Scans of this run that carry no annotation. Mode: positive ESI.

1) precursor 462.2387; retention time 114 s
mz,intensity
105.070,6
107.049,32
133.065,100

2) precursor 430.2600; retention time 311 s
mz,intensity
133.065,100
251.128,18
311.294,27

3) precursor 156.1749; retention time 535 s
mz,intensity
83.086,6
156.175,100

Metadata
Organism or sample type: Cucumis melo
MS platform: q-exactive
Material: root
Treatment: untreated seeds (control)
Time: 45 days plant
Data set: Bacterized plants 2 - control and 3610
Accession: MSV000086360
